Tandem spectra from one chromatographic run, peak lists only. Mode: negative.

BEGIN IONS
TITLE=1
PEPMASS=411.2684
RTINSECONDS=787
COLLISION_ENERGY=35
78.918 999
112.140 599
121.125 666
139.007 660
182.123 577
221.107 578
237.752 556
244.210 581
253.876 692
294.001 666
END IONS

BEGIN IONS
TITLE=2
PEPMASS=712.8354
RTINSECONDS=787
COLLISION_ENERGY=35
114.851 163
134.013 173
153.087 202
174.956 816
177.040 164
304.915 999
353.204 202
372.901 213
391.411 183
540.085 184
END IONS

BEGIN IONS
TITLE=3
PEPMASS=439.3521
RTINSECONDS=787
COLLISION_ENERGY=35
75.048 215
91.928 241
96.960 230
166.923 999
174.955 420
234.911 378
244.007 271
368.758 213
429.282 217
END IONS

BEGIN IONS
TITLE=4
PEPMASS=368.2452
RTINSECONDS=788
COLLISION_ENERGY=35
78.926 311
86.046 424
224.076 830
284.802 344
296.096 531
324.092 999
END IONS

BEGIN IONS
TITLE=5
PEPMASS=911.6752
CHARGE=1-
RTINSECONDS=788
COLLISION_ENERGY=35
105.034 132
106.127 129
138.817 174
167.932 201
169.891 180
184.015 196
200.822 179
481.223 200
775.718 224
866.597 999
END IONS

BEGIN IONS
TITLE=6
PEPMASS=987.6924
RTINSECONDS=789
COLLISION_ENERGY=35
105.038 20
112.985 28
192.903 27
210.147 27
395.099 25
573.039 30
657.214 30
720.753 29
860.549 31
941.780 999
END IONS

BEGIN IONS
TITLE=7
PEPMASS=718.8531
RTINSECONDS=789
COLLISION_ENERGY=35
118.092 170
168.212 177
174.956 999
242.944 512
310.931 243
378.918 234
383.261 205
464.439 177
672.360 239
END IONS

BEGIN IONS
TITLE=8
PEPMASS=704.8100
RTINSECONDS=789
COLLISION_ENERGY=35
105.024 552
304.914 999
511.067 694
559.070 579
651.396 533
END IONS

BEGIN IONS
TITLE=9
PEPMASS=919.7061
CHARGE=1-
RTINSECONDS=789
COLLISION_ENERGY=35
537.600 15
590.884 15
610.510 32
741.605 214
742.546 13
742.607 999
852.058 14
859.637 14
873.701 19
874.703 448
END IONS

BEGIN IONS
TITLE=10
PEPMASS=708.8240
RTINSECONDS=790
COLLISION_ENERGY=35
118.071 332
153.093 339
164.927 733
174.956 917
232.914 366
242.944 546
300.902 399
349.673 360
368.890 999
580.629 385
END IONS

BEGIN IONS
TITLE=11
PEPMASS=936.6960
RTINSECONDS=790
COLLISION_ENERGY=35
248.899 756
256.752 724
297.929 837
372.407 819
391.781 728
552.640 726
561.596 907
612.975 999
668.950 865
894.222 849
END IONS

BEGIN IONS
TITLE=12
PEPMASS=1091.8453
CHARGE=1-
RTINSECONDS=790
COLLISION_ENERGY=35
110.875 576
148.900 812
239.767 846
299.300 999
END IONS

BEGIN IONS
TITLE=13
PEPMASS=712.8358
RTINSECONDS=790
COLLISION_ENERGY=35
146.960 215
170.107 163
174.956 673
304.914 999
325.755 162
372.901 259
374.410 160
397.389 170
440.889 330
536.677 170
END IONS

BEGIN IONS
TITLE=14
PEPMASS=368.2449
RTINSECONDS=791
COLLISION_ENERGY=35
65.903 392
77.936 408
86.988 400
171.807 395
179.231 434
199.019 414
251.997 449
296.096 470
324.091 999
331.086 406
END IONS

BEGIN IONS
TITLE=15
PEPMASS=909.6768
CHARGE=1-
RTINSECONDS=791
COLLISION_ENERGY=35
164.933 808
213.110 718
367.914 991
373.941 831
421.781 835
433.103 999
488.095 835
526.295 960
577.155 903
580.994 923
END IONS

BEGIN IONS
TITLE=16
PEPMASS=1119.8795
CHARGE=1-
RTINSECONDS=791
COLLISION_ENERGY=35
245.999 83
270.721 73
346.996 76
403.213 73
548.077 72
803.141 92
819.427 72
941.782 999
948.148 79
1055.870 89
END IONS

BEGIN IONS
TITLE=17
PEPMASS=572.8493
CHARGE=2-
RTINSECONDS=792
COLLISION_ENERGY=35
164.926 539
173.407 999
174.955 449
232.913 512
242.942 169
300.901 413
368.888 548
436.878 171
526.333 171
944.780 122
END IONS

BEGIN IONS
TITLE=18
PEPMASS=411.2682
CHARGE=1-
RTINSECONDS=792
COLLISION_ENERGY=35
78.918 999
141.833 469
144.069 447
217.948 539
229.045 490
298.801 454
END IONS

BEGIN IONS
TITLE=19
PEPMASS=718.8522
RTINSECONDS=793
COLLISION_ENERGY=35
89.019 159
174.956 999
242.943 357
310.930 332
378.918 290
629.735 170
END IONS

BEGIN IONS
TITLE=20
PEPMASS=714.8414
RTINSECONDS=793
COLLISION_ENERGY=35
164.927 999
169.211 730
174.956 886
190.119 736
210.160 741
305.726 773
415.410 812
509.845 709
591.853 878
632.382 839
END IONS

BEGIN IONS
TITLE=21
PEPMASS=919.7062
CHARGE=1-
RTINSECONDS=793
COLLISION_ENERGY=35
601.540 10
609.509 24
610.510 29
741.605 233
742.607 999
874.703 502
END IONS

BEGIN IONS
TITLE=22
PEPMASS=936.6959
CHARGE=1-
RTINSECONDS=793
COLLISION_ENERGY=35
104.847 514
311.124 831
440.257 957
699.309 999
END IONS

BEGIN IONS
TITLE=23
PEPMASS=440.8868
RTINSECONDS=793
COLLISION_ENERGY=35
146.960 261
174.955 999
234.055 67
304.912 827
END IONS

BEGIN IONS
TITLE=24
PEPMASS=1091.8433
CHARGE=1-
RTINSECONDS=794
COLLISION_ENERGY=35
171.932 750
197.198 764
237.853 959
417.990 931
453.960 899
454.360 890
754.796 929
954.141 999
1026.716 937
1077.429 938
END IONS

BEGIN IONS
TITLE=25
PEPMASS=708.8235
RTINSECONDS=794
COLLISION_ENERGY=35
98.978 320
104.939 321
116.031 342
147.871 332
164.927 857
174.956 999
242.943 374
253.982 345
296.860 313
368.891 442
END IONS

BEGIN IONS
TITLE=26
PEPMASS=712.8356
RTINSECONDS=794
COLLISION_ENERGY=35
139.851 181
159.163 177
169.959 172
174.956 725
304.914 999
372.901 224
410.711 190
411.004 221
469.281 210
536.544 179
END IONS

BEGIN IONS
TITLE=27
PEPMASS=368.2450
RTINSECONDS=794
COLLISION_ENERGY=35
156.998 373
265.858 349
296.098 465
324.091 999
END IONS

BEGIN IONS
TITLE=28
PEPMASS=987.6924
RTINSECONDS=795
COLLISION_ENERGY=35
112.985 39
183.062 25
301.750 26
374.009 24
402.730 27
427.506 27
687.480 28
693.204 25
701.589 25
941.780 999
END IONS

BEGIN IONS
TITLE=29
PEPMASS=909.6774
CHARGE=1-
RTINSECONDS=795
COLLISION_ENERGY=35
104.958 793
133.089 794
228.149 947
254.787 819
264.904 818
278.091 797
288.723 799
609.929 999
812.358 973
848.053 993
END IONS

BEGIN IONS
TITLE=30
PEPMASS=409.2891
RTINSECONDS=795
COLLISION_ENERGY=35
67.996 744
74.109 739
115.031 728
285.182 786
356.189 999
397.662 838
END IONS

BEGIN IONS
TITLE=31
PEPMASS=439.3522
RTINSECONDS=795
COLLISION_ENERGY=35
84.878 225
142.926 230
164.031 283
166.923 999
174.955 596
208.769 243
234.911 470
308.093 258
END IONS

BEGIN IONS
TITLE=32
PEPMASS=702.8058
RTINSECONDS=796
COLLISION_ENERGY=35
164.927 747
174.956 562
294.885 999
304.914 895
314.774 486
335.729 528
END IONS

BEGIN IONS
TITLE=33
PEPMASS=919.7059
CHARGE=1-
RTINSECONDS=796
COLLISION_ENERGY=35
154.857 10
315.067 12
469.873 11
610.510 28
627.513 14
628.517 14
741.604 221
742.606 999
760.614 18
874.702 385
END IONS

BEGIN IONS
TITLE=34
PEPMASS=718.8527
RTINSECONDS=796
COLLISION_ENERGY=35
174.956 999
237.929 155
242.944 671
310.931 320
321.163 182
378.919 520
412.144 165
510.415 157
574.624 179
END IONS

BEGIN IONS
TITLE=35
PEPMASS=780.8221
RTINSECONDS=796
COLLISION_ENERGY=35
155.169 330
174.955 659
233.808 328
280.719 354
282.865 311
304.912 999
440.886 499
587.630 339
679.670 336
682.955 338
END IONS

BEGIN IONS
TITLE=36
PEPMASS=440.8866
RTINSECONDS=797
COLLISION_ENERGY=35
68.033 55
104.989 68
146.960 296
174.955 999
304.913 778
361.964 60
END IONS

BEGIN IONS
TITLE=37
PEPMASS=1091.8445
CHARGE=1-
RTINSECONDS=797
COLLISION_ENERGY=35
105.021 785
126.004 600
144.099 640
154.886 592
195.891 763
364.873 999
END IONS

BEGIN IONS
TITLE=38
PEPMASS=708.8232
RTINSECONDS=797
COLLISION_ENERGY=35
115.853 379
138.977 424
145.885 411
160.090 397
164.927 937
174.956 999
238.872 490
242.943 527
368.891 583
369.230 392
END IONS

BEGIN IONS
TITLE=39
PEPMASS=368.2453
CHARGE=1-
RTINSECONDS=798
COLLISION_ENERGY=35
129.982 247
268.064 296
279.852 239
296.096 355
324.092 999
END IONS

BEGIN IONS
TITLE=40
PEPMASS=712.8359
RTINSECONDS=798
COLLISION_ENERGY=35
95.121 169
133.830 146
148.162 152
174.956 856
304.915 999
372.900 361
440.891 254
657.108 163
END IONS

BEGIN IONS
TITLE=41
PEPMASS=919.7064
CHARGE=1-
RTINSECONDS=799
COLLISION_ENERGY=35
191.214 14
317.383 13
330.937 14
454.809 17
609.507 18
610.509 35
628.521 23
741.604 217
742.607 999
874.703 421
END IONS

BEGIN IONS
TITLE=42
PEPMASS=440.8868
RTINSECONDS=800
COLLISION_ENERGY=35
109.921 48
126.830 52
146.960 210
152.160 53
174.955 999
304.913 710
343.960 55
END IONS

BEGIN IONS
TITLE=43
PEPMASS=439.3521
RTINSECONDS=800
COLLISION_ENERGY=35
71.906 230
110.918 184
113.017 206
166.923 999
174.955 469
234.911 363
237.760 188
339.400 210
384.167 213
END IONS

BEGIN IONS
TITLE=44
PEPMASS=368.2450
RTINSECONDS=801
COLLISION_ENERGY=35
63.937 338
94.924 397
156.998 324
199.044 427
224.076 766
268.820 405
296.097 692
324.091 999
END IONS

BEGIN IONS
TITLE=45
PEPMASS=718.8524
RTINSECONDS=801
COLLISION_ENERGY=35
104.965 207
119.134 140
144.992 167
174.956 999
206.172 156
242.943 219
310.931 208
373.650 162
378.415 164
378.919 317
END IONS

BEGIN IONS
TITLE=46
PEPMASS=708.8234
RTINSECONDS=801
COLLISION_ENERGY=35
88.941 482
104.917 554
174.956 999
223.785 499
234.940 522
235.766 492
368.888 891
408.980 532
692.611 553
END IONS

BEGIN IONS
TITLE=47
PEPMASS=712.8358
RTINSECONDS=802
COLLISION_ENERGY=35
89.982 203
174.956 810
268.746 193
295.121 204
304.915 999
312.932 197
372.901 307
405.734 227
440.891 241
616.647 258
END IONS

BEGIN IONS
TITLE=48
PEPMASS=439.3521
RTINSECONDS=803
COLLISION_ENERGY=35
70.001 222
73.093 222
126.001 205
166.923 999
174.955 424
234.911 343
END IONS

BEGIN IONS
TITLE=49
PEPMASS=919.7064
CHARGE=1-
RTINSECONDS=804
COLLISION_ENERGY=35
226.224 11
278.204 12
303.156 11
342.045 10
609.508 13
610.512 26
628.522 13
741.604 224
742.607 999
874.703 323
END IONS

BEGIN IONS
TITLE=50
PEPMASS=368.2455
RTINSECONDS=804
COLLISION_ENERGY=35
166.806 336
181.790 331
224.076 365
296.099 403
324.092 999
END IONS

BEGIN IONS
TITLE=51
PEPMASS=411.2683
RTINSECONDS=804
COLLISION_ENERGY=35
78.918 999
95.948 455
139.007 643
146.889 466
185.781 477
200.119 483
225.249 451
316.179 462
365.999 537
399.805 471
END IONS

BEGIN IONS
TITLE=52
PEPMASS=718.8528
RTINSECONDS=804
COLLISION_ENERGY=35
174.956 999
238.752 151
242.944 443
268.817 152
378.919 322
381.806 168
447.924 178
480.715 156
497.119 184
513.114 185
END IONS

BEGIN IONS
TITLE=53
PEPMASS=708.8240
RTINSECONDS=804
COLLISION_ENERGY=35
90.007 517
92.052 569
164.927 992
174.956 999
300.903 617
302.052 585
307.269 638
359.155 531
395.693 616
540.793 583
END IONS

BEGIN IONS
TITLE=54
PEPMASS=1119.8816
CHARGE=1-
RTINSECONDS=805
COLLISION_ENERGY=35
177.135 62
184.008 71
221.173 77
285.807 82
538.639 84
574.251 97
640.119 79
644.312 81
932.385 91
941.780 999
END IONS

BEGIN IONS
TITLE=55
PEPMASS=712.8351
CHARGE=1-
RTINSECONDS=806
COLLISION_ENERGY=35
174.956 459
208.181 142
274.220 171
304.915 999
440.887 167
END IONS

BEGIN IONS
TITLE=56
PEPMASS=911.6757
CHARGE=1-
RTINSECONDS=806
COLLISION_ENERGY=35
104.899 651
113.876 539
122.011 662
123.860 539
154.836 749
164.925 708
282.938 844
784.525 999
END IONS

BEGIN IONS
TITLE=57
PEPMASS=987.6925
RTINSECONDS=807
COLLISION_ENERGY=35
105.004 16
112.985 28
113.971 17
130.131 14
146.186 19
275.291 23
550.004 24
568.245 23
578.910 25
941.780 999
END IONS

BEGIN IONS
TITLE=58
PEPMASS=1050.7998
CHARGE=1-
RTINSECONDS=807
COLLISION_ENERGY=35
286.715 764
325.090 793
412.963 722
434.446 711
714.753 822
727.941 742
835.994 844
884.470 763
1047.148 886
1048.566 999
END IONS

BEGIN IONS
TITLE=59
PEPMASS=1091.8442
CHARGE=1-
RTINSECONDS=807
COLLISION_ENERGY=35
104.986 530
219.820 758
254.927 936
405.890 999
475.076 857
485.072 875
604.760 853
606.113 793
613.883 779
704.614 821
END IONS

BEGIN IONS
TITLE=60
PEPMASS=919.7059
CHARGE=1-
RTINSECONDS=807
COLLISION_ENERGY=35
609.508 18
610.510 32
627.520 11
628.522 20
741.605 223
742.607 999
760.615 14
797.562 11
874.703 364
END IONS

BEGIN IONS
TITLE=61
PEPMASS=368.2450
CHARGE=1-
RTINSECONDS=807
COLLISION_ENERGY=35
73.941 575
108.014 619
199.045 736
205.942 639
221.204 750
224.076 858
324.093 999
END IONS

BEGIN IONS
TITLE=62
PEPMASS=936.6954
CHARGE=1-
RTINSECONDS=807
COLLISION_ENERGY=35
148.985 673
205.900 851
224.052 741
326.820 870
438.995 880
540.802 929
544.335 999
619.416 952
712.992 916
880.695 958
END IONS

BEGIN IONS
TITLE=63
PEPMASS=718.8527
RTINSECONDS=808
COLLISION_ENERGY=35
105.025 189
166.144 164
171.083 173
174.956 999
208.848 161
242.944 470
250.003 206
378.918 407
430.261 188
548.415 194
END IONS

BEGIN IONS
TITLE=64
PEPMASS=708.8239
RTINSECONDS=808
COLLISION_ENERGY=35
99.085 396
104.982 410
104.987 576
164.927 942
174.956 999
232.915 741
242.943 760
274.164 430
368.889 524
551.759 449
END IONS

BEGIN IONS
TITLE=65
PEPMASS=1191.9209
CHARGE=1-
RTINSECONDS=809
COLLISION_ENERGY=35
183.118 145
202.139 142
311.820 175
540.200 163
607.878 167
639.831 174
997.789 177
1013.820 991
1055.865 999
1075.193 184
END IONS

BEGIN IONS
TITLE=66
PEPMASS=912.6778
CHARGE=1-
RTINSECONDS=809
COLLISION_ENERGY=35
143.112 171
174.093 172
210.269 167
217.164 179
242.942 174
246.002 189
551.407 224
782.231 217
800.619 219
866.597 999
END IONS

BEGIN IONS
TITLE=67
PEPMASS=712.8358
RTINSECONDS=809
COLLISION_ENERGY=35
104.920 196
117.933 167
174.956 717
178.050 209
304.915 999
352.827 194
372.900 222
440.890 192
589.537 166
627.721 172
END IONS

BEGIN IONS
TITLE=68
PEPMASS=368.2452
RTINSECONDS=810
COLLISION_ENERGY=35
164.928 316
184.997 354
224.076 576
229.200 349
296.097 734
324.091 999
END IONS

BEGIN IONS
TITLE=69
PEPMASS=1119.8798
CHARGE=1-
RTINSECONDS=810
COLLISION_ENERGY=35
129.139 62
151.010 59
153.026 82
178.007 78
184.021 66
248.785 89
274.006 71
376.457 80
942.783 999
1056.876 137
END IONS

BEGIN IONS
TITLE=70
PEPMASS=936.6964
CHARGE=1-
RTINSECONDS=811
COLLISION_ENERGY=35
101.989 768
117.915 734
118.075 800
126.132 916
130.854 742
134.997 764
177.016 999
196.809 932
227.873 984
256.177 930
END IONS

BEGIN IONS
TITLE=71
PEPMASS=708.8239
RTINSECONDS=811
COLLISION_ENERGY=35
164.928 777
174.956 999
232.914 893
242.943 584
375.437 435
383.746 424
434.028 441
562.968 436
640.102 422
646.644 490
END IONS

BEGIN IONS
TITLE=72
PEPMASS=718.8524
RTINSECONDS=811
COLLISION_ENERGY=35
94.949 142
174.956 999
242.943 321
310.931 257
359.063 140
378.918 327
452.553 155
595.158 140
649.585 159
672.363 255
END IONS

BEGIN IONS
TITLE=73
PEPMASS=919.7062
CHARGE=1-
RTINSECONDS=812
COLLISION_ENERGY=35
477.141 11
513.311 11
597.873 13
610.511 36
741.604 236
742.607 999
760.622 24
874.703 493
END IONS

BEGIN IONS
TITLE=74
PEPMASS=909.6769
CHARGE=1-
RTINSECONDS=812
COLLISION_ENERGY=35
104.885 955
112.869 628
133.001 757
193.838 848
207.210 887
318.968 969
437.512 971
589.923 999
END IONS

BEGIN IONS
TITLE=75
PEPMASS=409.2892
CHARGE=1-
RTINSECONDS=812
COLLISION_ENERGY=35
113.489 113
173.406 999
210.699 124
235.020 146
347.326 124
371.568 132
END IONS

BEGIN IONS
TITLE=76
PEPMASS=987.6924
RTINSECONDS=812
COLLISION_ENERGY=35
112.985 25
379.157 24
397.751 24
443.472 25
463.813 24
559.319 25
614.065 28
660.953 24
687.483 38
941.780 999
END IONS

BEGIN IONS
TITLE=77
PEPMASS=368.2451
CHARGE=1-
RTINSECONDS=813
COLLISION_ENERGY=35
106.082 469
119.868 371
158.940 418
194.807 369
224.077 676
296.097 690
324.091 999
331.924 406
363.179 383
END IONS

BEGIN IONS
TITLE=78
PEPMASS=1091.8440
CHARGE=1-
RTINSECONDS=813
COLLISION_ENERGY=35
169.049 665
252.098 627
357.720 788
436.836 884
471.783 765
556.213 666
606.857 708
637.792 814
837.687 846
1041.844 999
END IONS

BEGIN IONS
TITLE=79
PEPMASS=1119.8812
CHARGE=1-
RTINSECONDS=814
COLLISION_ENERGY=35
200.240 57
291.029 50
362.014 48
472.078 55
496.953 51
545.142 54
563.513 57
941.781 999
945.192 59
1055.865 95
END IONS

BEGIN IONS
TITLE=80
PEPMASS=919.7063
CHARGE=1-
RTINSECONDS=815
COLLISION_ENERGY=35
336.785 10
610.510 30
628.521 13
741.605 201
742.607 999
760.616 17
874.703 396
891.020 12
END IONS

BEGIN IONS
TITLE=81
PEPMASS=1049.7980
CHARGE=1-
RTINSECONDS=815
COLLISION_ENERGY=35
128.912 649
251.763 914
378.126 999
510.229 820
517.767 829
533.534 918
END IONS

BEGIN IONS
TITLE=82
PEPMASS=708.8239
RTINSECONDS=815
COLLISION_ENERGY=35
101.014 232
136.122 270
164.927 656
174.956 999
232.914 505
300.902 394
357.741 300
368.891 407
511.185 304
700.445 255
END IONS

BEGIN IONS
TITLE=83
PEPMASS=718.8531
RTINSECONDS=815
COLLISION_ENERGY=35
174.956 999
242.944 375
310.931 292
378.919 426
458.361 231
603.712 225
END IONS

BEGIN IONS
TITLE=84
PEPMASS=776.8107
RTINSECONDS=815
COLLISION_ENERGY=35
108.939 433
162.943 494
174.955 999
179.140 545
262.776 656
END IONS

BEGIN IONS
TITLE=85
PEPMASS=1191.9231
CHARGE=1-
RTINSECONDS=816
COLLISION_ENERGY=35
211.872 158
235.158 157
280.223 171
391.115 159
524.359 163
857.345 160
945.147 215
1013.822 163
1014.822 618
1056.867 999
END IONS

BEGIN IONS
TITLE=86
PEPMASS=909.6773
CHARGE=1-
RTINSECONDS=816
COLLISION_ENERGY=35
144.976 680
147.110 672
220.204 732
377.298 891
497.705 944
526.940 733
853.581 920
898.063 999
END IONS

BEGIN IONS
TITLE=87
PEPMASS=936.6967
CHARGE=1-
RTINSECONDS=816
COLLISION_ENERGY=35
229.941 180
329.991 175
358.016 222
551.824 191
565.045 179
629.686 227
650.164 183
662.186 168
788.336 181
891.623 999
END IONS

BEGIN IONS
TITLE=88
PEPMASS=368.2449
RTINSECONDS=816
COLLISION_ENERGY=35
63.903 342
72.048 290
73.876 343
78.061 335
107.862 305
125.089 336
224.076 828
244.122 336
296.097 618
324.092 999
END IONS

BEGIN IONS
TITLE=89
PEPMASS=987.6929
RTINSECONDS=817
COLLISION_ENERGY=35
104.937 21
112.985 30
165.968 18
371.860 20
402.455 20
471.146 24
687.484 34
941.780 999
953.164 22
980.606 22
END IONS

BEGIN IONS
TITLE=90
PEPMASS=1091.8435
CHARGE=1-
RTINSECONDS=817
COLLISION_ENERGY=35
121.976 576
129.117 611
133.860 720
149.810 611
178.855 758
180.157 658
520.565 999
537.280 856
549.866 976
END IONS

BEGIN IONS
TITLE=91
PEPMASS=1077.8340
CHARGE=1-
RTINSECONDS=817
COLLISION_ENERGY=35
162.060 83
296.336 100
353.663 117
355.393 106
449.948 116
636.562 125
758.921 105
913.507 117
941.781 999
1013.817 137
END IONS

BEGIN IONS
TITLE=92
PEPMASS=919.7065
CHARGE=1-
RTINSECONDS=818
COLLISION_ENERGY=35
609.507 10
610.510 24
627.512 11
628.521 14
741.604 210
741.682 11
742.607 999
760.613 12
807.829 10
874.702 360
END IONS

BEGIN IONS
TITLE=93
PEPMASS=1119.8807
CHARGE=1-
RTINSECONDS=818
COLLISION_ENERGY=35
166.895 54
214.257 57
288.059 66
332.063 56
345.332 65
421.216 61
460.102 63
549.169 67
633.731 61
941.780 999
END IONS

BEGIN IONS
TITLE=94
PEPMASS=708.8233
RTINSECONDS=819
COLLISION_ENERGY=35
164.927 999
174.956 978
232.915 509
276.149 336
300.902 614
310.931 399
368.889 625
417.369 341
525.299 335
641.527 337
END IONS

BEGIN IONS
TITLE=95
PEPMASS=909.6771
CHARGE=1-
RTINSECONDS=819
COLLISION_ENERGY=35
98.087 567
104.912 559
111.105 685
152.949 735
163.979 790
296.084 972
365.896 999
372.751 887
510.912 921
END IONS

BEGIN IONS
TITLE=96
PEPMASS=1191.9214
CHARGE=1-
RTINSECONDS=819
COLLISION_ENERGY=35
120.853 111
120.880 113
122.941 127
308.312 151
436.831 180
466.375 188
661.830 194
1013.818 999
1055.868 803
END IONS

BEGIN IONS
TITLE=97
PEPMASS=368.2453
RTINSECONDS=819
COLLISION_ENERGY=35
224.076 999
281.029 330
324.091 578
END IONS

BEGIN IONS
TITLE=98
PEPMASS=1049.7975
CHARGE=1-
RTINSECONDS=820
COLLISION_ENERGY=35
113.008 548
127.159 601
135.017 704
312.863 767
590.187 999
END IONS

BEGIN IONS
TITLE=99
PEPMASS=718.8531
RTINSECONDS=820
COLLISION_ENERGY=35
106.909 201
107.048 214
146.961 237
156.838 236
174.956 999
242.944 640
289.937 245
310.932 337
341.927 219
378.919 623
END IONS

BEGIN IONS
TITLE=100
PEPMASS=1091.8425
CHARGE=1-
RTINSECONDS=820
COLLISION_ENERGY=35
139.102 556
159.943 587
197.957 680
218.203 739
312.680 731
341.154 745
393.820 759
456.173 779
502.050 748
950.587 999
END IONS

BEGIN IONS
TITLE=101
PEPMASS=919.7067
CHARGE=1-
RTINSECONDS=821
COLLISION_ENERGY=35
258.022 12
530.105 12
609.510 14
610.509 36
628.518 26
741.604 212
742.607 999
851.777 11
874.703 367
874.799 14
END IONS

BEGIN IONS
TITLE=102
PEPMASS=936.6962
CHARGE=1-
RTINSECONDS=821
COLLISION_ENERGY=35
180.098 177
212.058 170
223.951 170
224.896 205
352.901 188
473.480 209
578.393 197
632.014 216
744.250 195
891.621 999
END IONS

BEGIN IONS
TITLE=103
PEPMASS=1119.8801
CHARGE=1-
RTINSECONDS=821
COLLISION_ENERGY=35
118.014 46
151.097 57
165.060 62
165.177 51
167.939 59
262.148 59
291.245 64
362.049 73
941.780 999
1055.855 88
END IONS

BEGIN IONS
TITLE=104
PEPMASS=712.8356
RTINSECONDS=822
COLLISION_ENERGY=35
88.915 175
131.060 150
172.826 166
174.956 466
304.915 999
407.016 155
440.887 190
END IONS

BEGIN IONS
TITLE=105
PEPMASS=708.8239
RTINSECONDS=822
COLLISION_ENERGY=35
90.917 326
110.862 331
164.928 995
174.956 871
242.943 637
300.902 448
368.891 999
END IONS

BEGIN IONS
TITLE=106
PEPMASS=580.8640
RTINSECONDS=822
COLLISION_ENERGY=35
104.953 999
174.955 746
292.298 520
348.034 585
437.408 568
502.457 595
END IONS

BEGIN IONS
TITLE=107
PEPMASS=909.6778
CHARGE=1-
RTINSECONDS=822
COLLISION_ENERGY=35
127.963 612
130.039 579
225.127 751
280.834 899
497.453 786
665.776 999
END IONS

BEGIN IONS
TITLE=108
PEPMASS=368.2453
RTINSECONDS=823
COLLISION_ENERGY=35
149.914 481
168.954 402
224.075 723
296.097 717
324.092 999
END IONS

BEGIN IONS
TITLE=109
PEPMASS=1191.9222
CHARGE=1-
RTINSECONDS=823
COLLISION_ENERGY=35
246.045 150
275.291 142
351.022 143
370.155 140
610.104 146
665.373 150
669.863 146
1013.821 999
1055.864 833
1088.354 151
END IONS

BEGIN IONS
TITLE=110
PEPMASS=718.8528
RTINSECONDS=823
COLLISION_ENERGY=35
116.010 155
150.876 163
174.956 999
201.908 157
242.944 431
310.931 300
355.226 150
378.920 389
428.512 185
506.285 153
END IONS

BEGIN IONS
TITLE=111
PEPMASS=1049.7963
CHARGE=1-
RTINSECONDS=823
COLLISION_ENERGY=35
161.970 664
169.951 718
280.066 750
290.185 965
294.075 999
320.889 919
359.949 779
END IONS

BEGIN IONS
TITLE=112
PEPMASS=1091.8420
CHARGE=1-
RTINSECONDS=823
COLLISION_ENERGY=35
104.996 748
107.144 565
153.028 743
159.856 924
229.856 999
332.108 913
701.741 978
END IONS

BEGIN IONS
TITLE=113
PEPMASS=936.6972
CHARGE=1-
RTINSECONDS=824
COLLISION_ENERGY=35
154.862 867
213.013 654
220.921 884
346.778 707
347.083 750
525.241 860
562.180 754
681.439 999
746.570 847
927.553 915
END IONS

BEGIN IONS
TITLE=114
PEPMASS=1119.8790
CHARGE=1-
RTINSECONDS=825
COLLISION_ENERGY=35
143.854 79
172.029 66
189.022 76
302.269 91
390.792 86
542.985 95
569.688 88
941.783 214
942.782 999
1056.867 184
END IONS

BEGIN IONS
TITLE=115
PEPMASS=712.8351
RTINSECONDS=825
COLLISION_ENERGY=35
87.103 134
104.887 183
105.035 141
174.956 586
297.317 150
304.915 999
405.736 154
440.889 208
565.111 163
707.992 156
END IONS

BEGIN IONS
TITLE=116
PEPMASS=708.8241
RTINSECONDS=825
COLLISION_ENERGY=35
105.042 486
145.969 356
164.927 491
174.956 999
242.943 589
368.891 779
382.364 397
END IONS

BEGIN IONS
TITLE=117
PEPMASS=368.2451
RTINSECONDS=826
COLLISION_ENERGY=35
65.055 377
100.914 505
104.994 395
142.087 396
158.076 386
203.060 430
224.076 623
296.097 522
324.092 999
357.887 380
END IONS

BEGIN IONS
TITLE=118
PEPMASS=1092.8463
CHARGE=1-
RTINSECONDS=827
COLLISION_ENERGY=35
106.147 591
112.090 598
136.033 618
160.954 761
303.148 779
369.210 865
393.075 989
406.703 896
875.621 999
904.798 980
END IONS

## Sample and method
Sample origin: Homo sapiens
Mass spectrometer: Obitrap ID-X Tribrid
Time: 2-10 days (fresh, pre-placement)
Material: tibial bone
Clinical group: deceased body donor
Method: HILIC, negative ESI, metabolomics
Decomposition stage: Fresh
Project: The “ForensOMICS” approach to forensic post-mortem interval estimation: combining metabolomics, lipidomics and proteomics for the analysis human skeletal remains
